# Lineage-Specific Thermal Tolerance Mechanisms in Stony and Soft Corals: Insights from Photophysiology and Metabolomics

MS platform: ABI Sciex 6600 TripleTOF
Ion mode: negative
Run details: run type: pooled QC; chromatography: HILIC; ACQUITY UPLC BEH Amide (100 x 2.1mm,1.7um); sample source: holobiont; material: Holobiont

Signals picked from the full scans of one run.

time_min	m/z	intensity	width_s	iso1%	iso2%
8.38	114.020	1.5e6	11	-	-
8.43	82.030	2.2e6	3	-	-
8.44	99.020	8.5e6	3	-	-
8.44	124.052	1.8e6	17	-	-
8.46	82.041	5.0e6	5	-	-
8.46	96.970	1.4e6	18	-	-
8.47	112.015	2.7e6	23	-	-
8.47	82.030	2.4e6	5	-	-
8.47	117.929	1.3e6	12	-	-
8.48	99.020	8.6e6	4	-	-
8.48	86.008	1.2e6	83	-	-
8.51	91.030	4.3e6	8	-	-
8.51	79.030	2.4e6	43	-	-
8.52	87.020	3.5e6	5	-	-
8.53	98.025	2.2e6	6	-	-
8.53	96.970	1.7e6	6	-	-
8.54	91.030	4.3e6	11	-	-
8.55	100.004	2.0e6	10	-	-
8.56	82.030	2.2e6	3	-	-
8.57	82.041	5.0e6	6	-	-
8.57	75.009	2.6e6	132	-	-
8.58	818.262	5.0e6	3	70	-
8.58	87.020	3.3e6	11	-	-
8.58	113.036	1.6e6	8	-	-
8.58	122.036	1.2e6	14	-	-
8.58	829.250	1.2e6	3	72	-
8.58	78.959	1.1e6	21	-	-
8.61	899.289	1.2e6	3	64	-
8.65	124.052	1.5e6	40	-	-
8.66	108.020	1.9e6	6	-	-
8.67	99.020	8.7e6	11	-	-
8.67	82.041	5.0e6	11	-	-
8.68	92.025	1.5e7	12	-	-
8.68	75.009	2.3e6	3	-	-
8.68	78.959	1.4e6	8	-	-
8.69	141.017	4.2e6	29	-	-
8.69	96.970	2.2e6	7	-	-
8.69	82.030	2.2e6	5	-	-
8.72	100.004	2.0e6	7	-	-
8.73	75.009	2.3e6	2	-	-
8.73	114.020	1.6e6	22	-	-
8.74	110.036	3.6e6	7	-	-
8.74	87.020	2.7e6	3	-	-
8.75	135.020	1.1e6	11	-	-
8.76	96.970	2.0e6	4	-	-
8.79	110.036	3.5e6	5	-	-
8.81	122.036	9.4e5	7	-	-
8.82	87.020	2.8e6	2	-	-
8.82	75.009	2.4e6	7	-	-
8.82	78.959	1.4e6	18	-	-
8.84	87.020	3.1e6	8	-	-
8.85	75.009	2.3e6	6	-	-
8.86	82.041	4.8e6	10	-	-
8.86	91.030	3.4e6	11	-	-
8.86	260.963	6.6e5	90	-	-
8.87	92.025	1.4e7	6	-	-
8.88	338.893	1.8e6	70	-	-
8.88	113.036	1.6e6	5	-	-
8.89	110.036	3.2e6	3	-	-
8.89	115.051	2.2e6	55	-	-
8.92	91.030	3.4e6	3	-	-
8.92	93.010	1.8e6	5	-	-
8.93	122.036	9.2e5	3	-	-
8.94	99.020	7.9e6	3	-	-
8.95	110.036	3.4e6	4	-	-
8.95	100.004	1.9e6	9	-	-
8.95	135.020	1.0e6	7	-	-
8.96	87.020	2.9e6	3	-	-
8.97	126.031	7.3e5	23	-	-
8.98	82.030	2.0e6	8	-	-
8.98	108.020	1.7e6	13	-	-
9.00	92.025	1.4e7	7	-	-
9.00	99.020	8.3e6	9	-	-
9.00	87.020	3.0e6	5	-	-
9.02	122.036	9.2e5	12	-	-
9.03	96.970	1.8e6	3	-	-
9.04	75.009	2.4e6	15	-	-
9.05	82.041	5.1e6	7	-	-
9.05	112.015	2.8e6	34	-	-
9.05	113.036	1.6e6	10	-	-
9.07	98.025	2.3e6	4	-	-
9.07	96.970	1.8e6	14	-	-
9.08	100.004	2.0e6	4	-	-
9.08	82.030	1.9e6	5	-	-
9.10	78.959	1.1e6	16	-	-
9.12	108.020	1.7e6	10	-	-
9.13	273.883	9.6e5	80	-	-
9.14	272.883	4.6e6	113	-	-
9.14	87.020	3.3e6	12	-	-
9.15	82.030	1.9e6	7	-	-
9.15	112.999	1.4e6	11	-	-
9.16	115.051	2.2e6	7	-	-
9.16	127.015	1.1e6	34	-	-
9.17	350.860	8.8e5	70	-	-
9.18	110.036	3.4e6	22	-	-
9.18	91.030	3.3e6	26	-	-
9.19	99.020	8.1e6	11	-	-
9.19	94.981	1.3e6	74	-	-
9.20	83.025	1.5e7	4	-	-
9.20	92.025	1.4e7	9	-	-
9.20	116.929	9.4e6	37	-	-
9.20	75.009	2.2e6	3	-	-
9.20	117.929	1.1e6	41	-	-
9.22	100.004	2.1e6	11	-	-
9.24	114.020	1.6e6	9	-	-
9.25	82.041	5.0e6	11	-	-
9.26	98.025	2.2e6	13	-	-
9.27	92.025	1.3e7	7	-	-
9.27	115.051	2.1e6	15	-	-
9.27	127.015	1.0e6	13	-	-
9.27	122.036	9.1e5	6	-	-
9.29	82.030	1.9e6	7	-	-
9.29	114.020	1.6e6	5	-	-
9.29	113.036	1.5e6	5	-	-
9.33	99.020	8.1e6	17	-	-
9.35	96.970	1.5e6	25	-	-
9.36	78.959	1.0e6	9	-	-
9.37	122.036	8.3e5	7	-	-
9.40	92.025	1.4e7	5	-	-
9.40	82.041	5.2e6	9	-	-
9.40	98.025	2.2e6	9	-	-
9.45	100.004	1.9e6	3	-	-
9.47	75.009	2.5e6	18	-	-
9.48	92.025	1.4e7	8	-	-
9.48	91.030	3.3e6	7	-	-
9.48	110.036	3.2e6	5	-	-
9.48	113.036	1.6e6	10	-	-
9.48	112.999	1.3e6	13	-	-
9.49	83.025	1.5e7	5	-	-
9.49	82.030	1.9e6	7	-	-
9.51	141.017	4.5e6	34	-	-
9.51	122.036	9.1e5	9	-	-
9.53	110.036	3.5e6	3	-	-
9.54	114.020	1.5e6	4	-	-
9.55	99.020	7.8e6	3	-	-
9.55	115.051	2.1e6	11	8	-
9.55	135.020	1.1e6	35	-	-
9.57	112.015	2.9e6	17	-	-
9.58	83.025	1.5e7	4	-	-
9.60	91.030	3.2e6	8	-	-
9.61	121.030	9.3e5	122	-	-
9.62	82.030	1.9e6	5	-	-
9.62	122.036	9.1e5	3	-	-
9.65	100.004	2.1e6	13	-	-
9.65	258.927	6.5e5	67	-	-
9.67	92.025	1.4e7	7	-	-
9.67	165.019	1.9e6	152	-	-
9.67	89.024	1.1e6	114	-	-
9.68	110.036	3.5e6	14	-	-
9.69	137.941	7.3e5	58	-	-
9.69	184.938	6.7e5	69	-	-
9.71	100.004	2.2e6	3	-	-
9.71	82.030	2.1e6	7	-	-
9.71	135.945	1.7e6	73	-	-
9.71	265.148	7.7e5	87	-	-
9.72	122.036	8.1e5	5	-	-
9.74	116.929	7.8e6	7	-	-
9.75	75.009	2.7e6	23	-	-
9.78	100.004	1.9e6	4	-	-
9.78	164.035	1.0e6	164	-	-
9.79	83.025	1.5e7	7	-	-
9.79	98.025	2.4e6	23	-	-
9.80	141.017	4.7e6	24	-	-
9.80	82.030	2.1e6	3	-	-
9.80	124.052	1.7e6	33	7	-
9.81	79.030	1.9e6	11	-	-
9.81	113.036	1.8e6	15	-	-
9.82	173.957	4.5e6	14	14	5
9.82	110.036	3.7e6	3	-	-
9.82	244.961	1.1e6	13	-	-
9.82	304.928	9.7e5	12	23	16
9.83	232.925	1.2e7	13	-	-
9.83	82.041	5.4e6	21	-	-
9.83	292.891	4.9e6	12	-	-
9.83	166.984	4.0e6	91	-	-
9.83	116.929	2.9e6	7	-	-
9.83	155.947	2.1e6	15	11	-
9.83	233.924	2.0e6	12	-	-
9.83	116.025	1.7e6	27	10	-
9.83	94.981	1.7e6	38	-	-
9.83	156.944	1.3e6	15	-	-
9.83	310.902	1.2e6	12	-	-
9.83	293.891	1.0e6	12	-	-
9.83	370.869	9.9e5	11	30	25
9.83	294.888	7.4e5	11	-	-
9.83	227.005	7.4e5	96	-	-
9.85	113.036	1.7e6	5	-	-
9.85	124.052	1.4e6	3	-	-
9.85	234.922	1.3e6	13	-	-
9.85	73.041	8.9e5	249	-	-
9.86	286.911	7.7e5	13	-	-
9.87	82.041	5.3e6	2	-	-
9.88	196.994	3.1e6	14	-	-
9.90	83.025	1.5e7	3	-	-
9.90	99.020	8.5e6	13	-	-
9.90	126.970	6.1e6	7	-	-
9.90	82.041	5.4e6	4	-	-
9.90	116.025	2.4e6	5	-	-
9.90	94.981	2.0e6	3	-	-
9.90	178.984	7.9e5	17	-	-
9.91	109.041	2.0e6	9	-	-
9.91	256.961	9.3e5	15	-	-
9.92	79.030	5.6e6	7	-	-
9.94	98.025	3.2e6	7	-	-
9.94	208.935	1.6e6	15	-	-
9.94	210.932	7.2e5	11	-	-
9.95	91.030	8.4e6	9	-	-
9.95	106.041	6.1e6	13	-	-
9.95	82.030	2.9e6	9	-	-
9.96	254.961	6.8e5	20	-	-
9.97	91.030	9.1e6	5	-	-
9.97	99.020	8.3e6	11	-	-
9.97	126.970	6.8e6	4	-	-
9.97	94.981	2.7e6	5	-	-
9.98	112.015	3.4e6	13	-	-
9.98	116.025	2.9e6	3	-	-
9.98	109.041	2.3e6	4	-	-
9.98	246.981	7.4e5	13	-	-
10.00	82.041	5.5e6	9	-	-
10.00	90.010	2.0e6	13	-	-
10.01	95.025	2.4e6	50	-	-
10.01	405.278	8.4e5	3	-	-
10.02	82.030	3.7e6	7	-	-
10.02	120.057	1.9e6	17	-	-
10.03	106.041	8.7e6	10	-	-
10.03	86.000	3.1e6	15	-	-
10.05	93.009	5.5e6	16	-	-
10.06	105.046	2.4e6	10	-	-
10.06	180.030	1.3e6	15	-	-
10.06	226.072	9.8e5	13	-	-
10.07	126.970	8.6e6	6	-	-
10.08	109.041	2.5e6	7	-	-
10.09	135.020	1.2e7	17	-	-
10.10	98.025	3.1e6	7	-	-
10.10	112.015	2.9e6	3	-	-
10.11	99.020	7.4e6	3	-	-
10.11	93.009	6.0e6	3	-	-
10.11	105.046	2.8e6	3	-	-
10.11	118.005	2.6e6	11	-	-
10.12	86.000	3.2e6	31	-	-
10.14	303.233	1.0e6	3	-	-
10.15	106.041	1.0e7	5	-	-
10.15	90.010	2.6e6	6	-	-
10.15	76.970	1.5e6	15	-	-
10.16	136.023	8.4e5	16	-	-
10.17	87.020	1.3e7	21	3	-
10.17	126.970	1.1e7	6	-	-
10.17	93.009	8.1e6	3	-	-
10.17	105.046	3.4e6	3	8	-
10.18	82.041	5.8e6	13	5	-
10.18	82.030	4.2e6	9	-	-
10.18	112.015	3.6e6	12	-	-
10.19	124.052	1.8e6	20	-	-
10.20	106.041	1.2e7	9	-	-
10.20	116.928	2.2e6	9	-	-
10.20	336.898	1.6e6	17	-	-
10.21	90.010	3.9e6	6	-	-
10.21	272.883	7.0e5	7	-	-
10.22	79.030	1.4e7	20	-	-
10.22	116.025	5.8e6	16	-	-
10.22	105.046	3.6e6	29	-	-
10.22	120.057	2.5e6	8	-	-
10.24	94.030	7.0e5	31	-	-
10.25	99.020	8.8e6	3	-	-
10.25	258.921	2.1e6	15	-	-
10.26	93.009	1.1e7	15	-	-
10.26	82.030	4.0e6	9	-	-
10.26	276.932	1.2e6	15	-	-
10.26	339.927	7.5e5	7	-	-
10.27	94.981	1.0e7	10	-	-
10.27	76.970	2.9e6	11	-	-
10.27	74.025	1.2e6	90	-	-
10.27	81.046	1.1e6	65	-	-
10.31	103.015	4.7e6	7	-	-
10.32	109.041	3.0e6	11	-	-
10.33	122.000	5.4e6	9	-	-
10.35	106.041	1.2e7	7	-	-
10.37	100.999	2.7e6	9	-	-
10.41	135.945	9.9e6	8	-	-
10.42	134.000	7.4e6	85	-	-
10.42	82.030	3.3e6	15	-	-
10.43	99.020	8.5e6	5	-	-
10.43	121.004	3.4e6	15	-	-
10.43	124.999	1.1e6	16	-	-
10.45	93.009	9.0e6	3	-	-
10.45	90.010	7.3e6	41	-	-
10.46	120.020	2.3e6	33	-	-
10.47	112.015	3.1e6	7	-	-
10.47	120.057	2.9e6	21	-	-
10.48	103.015	7.3e6	12	-	-
10.48	94.981	3.8e6	3	-	-
10.48	100.999	2.8e6	10	-	-
10.49	122.000	7.5e6	13	-	-
10.50	135.945	1.1e7	26	-	-
10.50	93.009	9.0e6	4	-	-
10.50	99.020	8.4e6	13	-	-
10.50	109.004	6.9e6	52	-	-
10.50	377.804	1.3e6	28	-	-
10.50	134.895	6.8e5	15	-	-
10.52	188.398	2.8e6	27	17	-
10.53	121.004	3.5e6	12	-	-
10.55	122.000	6.5e6	4	-	-
10.55	137.941	4.3e6	33	-	-
10.55	107.036	3.1e6	59	-	-
10.56	116.025	7.7e6	41	-	-
10.57	94.981	4.6e6	7	-	-
10.57	304.811	1.1e6	27	-	-
10.58	106.041	1.2e7	11	-	-
10.58	117.021	4.7e6	57	-	-
10.58	139.938	7.1e5	27	-	-
10.58	305.820	6.4e5	32	-	-
10.59	110.940	3.6e6	37	-	-
10.60	79.030	9.4e6	9	-	-
10.62	112.015	3.4e6	7	-	-
10.65	93.009	9.7e6	3	-	-
10.65	94.981	4.9e6	3	-	-
10.66	122.000	6.0e6	13	-	-
10.66	89.014	3.8e6	35	-	-
10.67	74.004	7.1e5	63	-	-
10.69	106.041	1.2e7	8	-	-
10.69	103.015	6.7e6	8	-	-
10.71	82.030	3.6e6	7	-	-
10.73	79.030	1.1e7	16	-	-
10.73	93.009	1.0e7	5	-	-
10.73	100.999	2.9e6	11	-	-
10.75	134.047	8.8e5	58	-	-
10.77	99.020	8.6e6	7	-	-
10.78	112.015	3.4e6	8	-	-
10.78	105.046	3.4e6	9	-	-
10.78	136.943	2.3e6	37	-	-
10.79	106.041	1.2e7	3	-	-
10.79	93.009	1.0e7	3	-	-
10.79	103.015	7.2e6	3	-	-
10.79	82.030	3.5e6	10	-	-
10.85	120.057	3.0e6	40	8	-
10.89	105.046	3.3e6	20	-	-
10.90	106.041	1.2e7	9	-	-
10.90	93.009	9.9e6	16	-	-
10.90	82.041	5.2e6	51	-	-
10.91	99.020	9.3e6	8	-	-
10.91	112.015	3.7e6	8	-	-
10.92	82.030	3.9e6	3	7	-
10.97	112.015	3.9e6	10	-	-
10.98	87.020	1.0e7	7	-	-
10.99	106.041	1.2e7	3	-	-
10.99	99.020	9.4e6	7	-	-
10.99	94.981	8.7e6	3	-	-
11.03	87.020	1.0e7	13	-	-
11.05	106.041	1.1e7	5	-	-
11.09	122.000	5.7e6	15	-	-
11.11	112.015	3.6e6	3	-	-
11.15	103.015	9.8e6	12	-	-
11.18	122.000	6.8e6	10	-	-
11.19	112.015	3.4e6	4	-	-
11.19	121.004	3.1e6	5	-	-
11.20	93.009	9.1e6	3	-	-
11.22	94.981	4.8e6	3	-	-
11.23	106.041	1.2e7	7	-	-
11.23	112.015	3.3e6	12	-	-
11.23	105.046	2.8e6	36	8	-
11.23	110.000	2.5e6	69	-	-
11.25	103.015	1.0e7	7	-	-
11.25	90.010	6.3e6	20	-	-
11.25	107.036	2.4e6	9	-	-
11.33	106.041	1.1e7	11	-	-
11.34	90.010	7.1e6	22	-	-
11.34	94.981	4.7e6	5	-	-
11.34	121.004	3.6e6	16	-	-
11.34	107.036	2.7e6	10	-	-
11.38	93.009	9.5e6	7	-	-
11.38	122.000	6.7e6	8	-	-
11.38	109.004	6.6e6	15	-	-
11.38	82.030	3.5e6	9	-	-
11.39	120.057	2.7e6	28	-	-
11.42	93.009	9.4e6	5	-	-
11.43	94.981	4.6e6	3	-	-
11.44	99.020	9.0e6	18	-	-
11.46	112.999	2.5e6	76	-	-
11.50	93.009	8.6e6	3	-	-
11.52	112.015	3.2e6	4	-	-
11.53	99.020	8.8e6	5	-	-
11.54	122.000	6.7e6	8	-	-
11.55	94.981	4.4e6	8	-	-
11.59	93.009	8.7e6	3	-	-
11.59	112.999	2.4e6	4	-	-
11.60	121.004	3.5e6	11	-	-
11.61	122.000	7.3e6	4	-	-
11.61	94.981	4.5e6	7	-	-
11.62	93.009	8.6e6	3	-	-
11.62	99.020	8.4e6	5	-	-
11.62	112.015	3.1e6	11	-	-
11.62	112.999	2.3e6	3	-	-
11.63	109.004	6.5e6	8	-	-
11.63	82.030	3.4e6	7	-	-
11.66	106.041	1.1e7	21	-	-
11.66	93.009	9.8e6	10	-	-
11.66	121.004	3.4e6	3	-	-
11.66	117.929	3.0e6	46	-	-
11.66	114.010	1.9e6	3	-	-
11.66	140.025	9.3e5	3	-	-
